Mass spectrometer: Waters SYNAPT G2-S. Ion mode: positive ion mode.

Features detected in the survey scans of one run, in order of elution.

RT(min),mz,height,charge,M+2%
11.56,215.0888,5.0e2,-,-
11.56,739.6132,4.9e2,-,-
11.56,282.2214,3.7e2,-,-
11.62,215.1252,1.8e3,-,-
11.62,273.0936,9.1e2,-,-
11.62,666.4892,9.1e2,-,-
11.62,762.4930,8.9e2,1,93
11.62,187.1257,8.3e2,-,-
11.62,213.1090,8.0e2,-,-
11.62,772.5929,7.4e2,-,-
11.62,738.4993,7.1e2,-,-
11.62,213.1456,6.7e2,-,-
11.62,738.6154,6.3e2,-,-
11.62,797.5181,6.0e2,-,-
11.62,786.4977,5.1e2,-,-
11.62,157.0836,4.0e2,-,-
11.62,301.1619,3.7e2,-,-
11.62,770.5641,3.6e2,-,-
11.62,135.0914,3.1e2,-,-
11.62,139.9883,3.0e2,-,-
11.68,746.5648,1.6e3,-,-
11.68,125.1075,1.2e3,-,-
11.68,130.0651,5.2e2,-,-
11.68,128.1430,3.2e2,-,-
11.68,301.1395,2.8e2,-,-
11.76,829.5245,2.0e3,-,-
11.76,742.5283,8.2e2,-,-
11.76,750.5056,3.4e2,-,-
11.82,773.5798,1.5e3,-,-
11.82,776.5152,1.4e3,-,-
11.82,839.5352,8.1e2,-,-
11.82,767.4601,7.6e2,-,-
11.82,812.5155,6.7e2,-,-
11.82,783.4326,4.9e2,-,-
11.89,816.4853,9.3e2,-,-
11.89,810.5350,9.3e2,1,-
11.89,842.5661,8.9e2,1,-
11.89,824.5730,7.8e2,-,-
11.89,798.5600,7.1e2,-,-
11.89,809.4461,6.3e2,-,-
11.89,747.5684,6.3e2,-,-
11.89,162.1024,6.1e2,-,-
11.89,139.0982,4.9e2,-,-
11.89,790.5692,4.2e2,-,-
11.89,830.0657,3.9e2,-,-
11.89,846.5560,3.1e2,-,-
11.95,793.4676,7.6e2,-,-
11.95,739.4869,7.4e2,-,-
11.95,840.5695,6.3e2,1,-
11.95,139.1228,6.1e2,-,-
11.95,739.5015,4.9e2,-,-
11.95,793.5428,4.8e2,-,-
11.95,681.4692,4.5e2,-,-
11.95,826.5939,4.5e2,-,-
11.95,775.5641,4.0e2,-,-
11.95,774.5059,3.8e2,-,-
11.95,836.5605,3.4e2,-,-
12.03,785.5884,9.8e2,-,-
12.03,837.6136,9.2e2,1,-
12.03,137.1074,8.0e2,-,-
12.03,789.4809,6.5e2,-,-
12.03,841.6633,5.7e2,-,-
12.03,271.1507,5.4e2,-,-
12.03,136.0215,5.4e2,-,-
12.03,833.0793,4.5e2,-,-
12.03,835.5759,4.0e2,-,-
12.03,801.5839,3.8e2,-,-
12.03,236.1655,3.5e2,-,-
12.03,811.6690,3.3e2,-,-
12.03,717.5261,3.3e2,-,-
12.03,696.5689,3.1e2,-,-
12.03,828.0363,3.1e2,-,-
12.03,715.4827,2.6e2,-,-
12.03,520.3469,2.2e2,-,-
12.09,179.0635,1.5e3,-,-
12.09,746.5852,5.2e2,1,-
12.09,261.1311,5.0e2,-,-
12.09,784.4948,4.8e2,-,-
12.09,377.1199,4.6e2,-,-
12.09,776.5770,3.5e2,-,-
12.09,163.1229,3.5e2,-,-
12.09,797.5649,3.3e2,-,-
12.15,731.5117,3.5e2,-,-
12.15,179.1175,3.4e2,-,-
12.15,812.5047,3.1e2,-,-
12.15,153.1134,2.9e2,-,-
12.23,773.5024,6.6e2,-,-
12.23,236.1686,5.4e2,-,-
12.23,821.5820,5.3e2,-,-
12.23,811.5503,3.7e2,-,-
12.23,107.0606,3.3e2,-,-
12.23,842.6739,3.0e2,-,-
12.23,743.4485,2.8e2,-,-
12.23,337.1033,2.7e2,-,-
12.28,777.5216,7.0e2,-,-
12.28,795.5580,6.4e2,-,-
12.28,762.4896,6.2e2,-,-
12.28,774.5589,5.6e2,-,-
12.28,139.0868,3.0e2,-,-
12.28,331.2072,2.7e2,-,-
12.28,649.5087,2.4e2,-,-
12.36,814.5295,1.4e3,-,-
12.36,711.5461,6.5e2,-,-
12.36,149.0819,5.4e2,-,-
12.36,365.1379,4.0e2,-,-
12.36,785.4799,3.9e2,-,-
12.36,201.1101,3.2e2,-,-
12.36,625.5160,2.6e2,-,-
12.42,787.5934,1.7e3,-,-
12.42,111.0916,7.7e2,-,-
12.42,166.0965,6.9e2,-,-
12.42,780.5006,5.2e2,-,-
12.42,326.3770,4.8e2,-,-
12.42,311.2542,3.9e2,-,-
12.42,843.5234,3.7e2,-,-
12.42,399.2473,3.5e2,-,-
12.42,456.2149,3.2e2,-,-
12.42,563.4223,3.0e2,-,-
12.42,102.0915,2.8e2,-,-
12.42,370.3551,2.6e2,-,-
12.50,815.5478,1.0e3,-,-
12.50,814.5426,8.0e2,-,-
12.50,695.5718,7.9e2,-,-
12.50,280.0973,6.2e2,-,-
12.50,846.7522,5.3e2,-,-
12.50,763.5144,5.2e2,-,-
12.50,175.1320,4.9e2,-,-
12.50,145.1006,4.5e2,-,-
12.50,134.0715,4.3e2,-,-
12.50,798.6006,3.9e2,-,-
12.50,421.1414,3.7e2,-,-
12.50,354.2842,3.7e2,-,-
12.50,271.1865,3.1e2,-,-
12.50,754.4738,3.0e2,-,-
12.50,239.0877,3.0e2,-,-
12.50,114.0914,3.0e2,-,-
12.50,190.1348,2.6e2,-,-
12.50,383.3162,2.0e2,-,-
12.56,743.4604,1.3e3,1,-
12.56,815.5389,1.2e3,2,-
12.56,793.0469,7.4e2,-,-
12.56,820.5784,7.2e2,-,-
12.56,759.4337,5.4e2,-,-
12.56,230.1417,5.1e2,-,-
12.56,163.0992,4.4e2,-,-
12.56,125.0708,3.7e2,-,-
12.56,816.5767,3.3e2,-,-
12.62,831.0619,5.8e2,-,-
12.62,826.5885,2.9e2,-,-
12.62,724.5025,2.8e2,-,-
12.62,782.0568,2.5e2,-,-
12.70,806.0524,1.3e3,-,-
12.70,785.4521,1.0e3,-,-
12.70,785.5657,8.1e2,-,-
12.75,806.5136,1.1e3,-,-
12.75,808.2906,4.0e2,-,-
12.75,524.4546,4.0e2,-,-
12.75,808.0867,3.2e2,-,-
12.83,842.0617,7.6e2,-,-
12.83,213.1642,5.2e2,-,-
12.83,808.0154,4.9e2,-,-
12.83,807.1973,3.5e2,-,-
12.83,830.0656,3.0e2,-,-
12.83,647.4960,2.1e2,-,-
12.83,808.1538,2.0e2,-,-
12.89,723.4957,8.2e2,-,-
12.89,731.5462,6.7e2,-,-
12.89,772.5874,5.7e2,-,-
12.89,847.5564,4.7e2,-,-
12.89,787.6745,4.1e2,-,-
12.89,807.6398,3.8e2,-,-
12.89,807.8691,3.7e2,-,-
12.89,806.4758,2.7e2,-,-
12.89,771.5664,2.4e2,-,-
12.97,772.5254,8.2e2,-,-
12.97,801.5459,8.0e2,-,-
12.97,173.0763,5.1e2,-,-
12.97,807.9975,3.5e2,-,-
12.97,368.4218,3.2e2,-,-
12.97,807.8051,2.8e2,-,-
13.03,152.1182,3.5e2,-,-
13.03,149.1062,2.1e2,-,-
13.09,842.0513,1.0e3,-,-
13.09,793.5376,3.5e2,-,-
13.17,819.0691,1.5e3,-,-
13.17,765.5102,5.6e2,-,-
13.17,836.5369,5.0e2,-,-
13.22,165.1141,1.2e3,-,-
13.22,171.1001,1.0e3,-,-
13.22,789.6218,6.9e2,-,-
13.22,273.0924,5.9e2,-,-
13.22,110.0715,5.8e2,-,-
13.30,217.1040,2.2e3,-,-
13.30,478.1978,2.0e3,-,-
13.30,494.1721,1.8e3,-,-
13.30,122.0965,1.4e3,-,-
13.30,194.1167,1.2e3,-,-
13.30,273.1654,9.8e2,-,-
13.30,361.1462,9.1e2,-,-
13.30,750.6750,7.5e2,-,-
13.36,745.5636,9.3e2,-,-
13.51,369.3504,1.2e3,-,-
13.57,125.9639,1.7e3,-,-
13.57,258.8618,1.1e3,-,-
13.71,291.8628,2.3e3,-,-
13.71,243.8835,2.2e3,-,-
13.71,124.9560,1.8e3,-,-
13.71,200.8566,1.7e3,-,-
13.71,197.8937,1.6e3,-,-
13.71,196.8862,1.6e3,-,-
13.71,184.8624,6.4e2,-,-
13.71,158.0033,3.4e2,-,-
13.79,293.8554,1.4e3,-,-
13.79,110.9609,6.2e2,-,-
13.79,145.9294,5.8e2,-,-
13.79,220.1107,4.9e2,-,-
13.79,174.1278,3.1e2,-,-
13.85,258.8856,2.3e3,-,-
13.85,408.7864,9.5e2,-,-
13.85,201.8636,7.3e2,-,-
13.85,173.0788,6.7e2,-,-
13.85,104.9577,6.4e2,-,-
13.85,215.9028,4.6e2,-,-
13.85,202.8953,4.6e2,-,-
13.85,210.9268,3.4e2,-,-
13.85,194.9454,2.6e2,-,-
13.93,218.8663,2.2e3,-,-
13.93,135.9922,1.6e3,-,-
13.93,210.4075,7.6e2,-,-
13.93,379.7843,6.2e2,-,-
13.93,185.9247,6.0e2,-,-
13.93,259.8931,5.9e2,-,-
13.93,196.4106,4.8e2,-,-
13.93,253.8569,4.2e2,-,-
13.93,223.9588,2.0e2,-,-
13.99,303.8828,1.6e3,-,-
13.99,242.8909,1.0e3,-,-
13.99,171.4186,9.7e2,-,-
13.99,136.4626,8.7e2,-,-
13.99,385.8342,7.9e2,-,-
13.99,151.9445,7.0e2,-,-
13.99,149.9545,6.7e2,-,-
13.99,280.8670,6.1e2,-,-
13.99,131.9734,5.7e2,-,-
13.99,168.9165,5.2e2,-,-
13.99,187.4052,5.2e2,-,-
13.99,174.8775,4.7e2,-,-
13.99,248.8583,4.1e2,-,-
13.99,370.8351,3.7e2,-,-
13.99,102.4563,3.6e2,-,-
13.99,252.8719,3.0e2,-,-
13.99,293.8393,2.9e2,-,-
13.99,265.8661,2.7e2,-,-
13.99,257.8601,2.0e2,-,-
14.05,295.8360,1.2e3,-,-
14.05,173.8693,1.0e3,-,-
14.05,159.9571,9.5e2,-,-
14.05,240.3909,8.4e2,-,-
14.05,276.8854,8.2e2,-,-
14.05,412.7532,6.7e2,-,-
14.05,278.8404,5.2e2,-,-
14.05,248.3582,5.0e2,-,-
14.05,232.8676,4.3e2,-,-
14.05,229.8820,4.1e2,-,-
14.05,368.8263,4.0e2,-,-
14.05,201.4034,3.9e2,-,-
14.05,297.8734,3.7e2,-,-
14.05,233.8781,3.6e2,-,-
14.05,407.7804,1.8e2,-,-
14.13,453.7829,1.1e3,-,-
14.13,234.9420,8.4e2,-,-
14.13,409.7579,7.3e2,-,-
14.13,278.3409,5.6e2,-,-
14.13,239.3523,4.6e2,-,-
14.13,257.8802,4.3e2,-,-
14.13,204.3960,4.0e2,-,-
14.13,323.8327,3.7e2,-,-
14.13,443.7257,3.3e2,-,-
14.13,174.8762,3.3e2,-,-
14.13,215.8650,3.2e2,-,-
14.13,187.9068,3.0e2,-,-
14.13,312.8447,2.9e2,-,-
14.13,205.4127,2.6e2,-,-
14.18,263.8677,9.1e2,-,-
14.18,260.8610,7.9e2,-,-
14.18,325.8699,6.0e2,-,-
14.18,214.9207,5.9e2,-,-
14.18,225.8571,4.9e2,-,-
14.18,334.8220,4.8e2,-,-
14.18,324.8314,2.5e2,-,-
14.18,250.8380,2.3e2,-,-
14.18,158.1177,2.3e2,-,-
14.26,367.8260,1.3e3,-,-
14.26,412.7613,8.2e2,-,-
14.26,152.9219,8.1e2,-,-
14.26,128.9712,5.7e2,-,-
14.26,131.9626,3.8e2,-,-
14.26,347.8181,3.5e2,-,-
14.26,425.7870,3.2e2,-,-
14.26,264.3437,2.8e2,-,-
14.32,192.9287,8.9e2,-,-
14.32,219.4130,4.3e2,-,-
14.32,447.8044,2.6e2,-,-
14.32,276.8951,2.5e2,-,-
14.32,335.8210,2.4e2,-,-
14.32,295.8718,2.3e2,-,-
14.40,308.8642,6.4e2,-,-
14.40,216.9339,5.7e2,-,-
14.40,252.9044,3.2e2,-,-
14.40,328.8139,2.8e2,-,-
14.40,254.8544,2.2e2,-,-
14.46,445.8064,6.7e2,-,-
14.46,219.9254,6.4e2,-,-
14.46,116.9712,3.5e2,-,-
14.52,243.8871,3.4e2,-,-
14.52,339.8320,3.0e2,-,-
14.52,414.7995,1.9e2,-,-
14.59,246.8929,1.2e3,-,-
14.73,258.8884,6.5e2,-,-
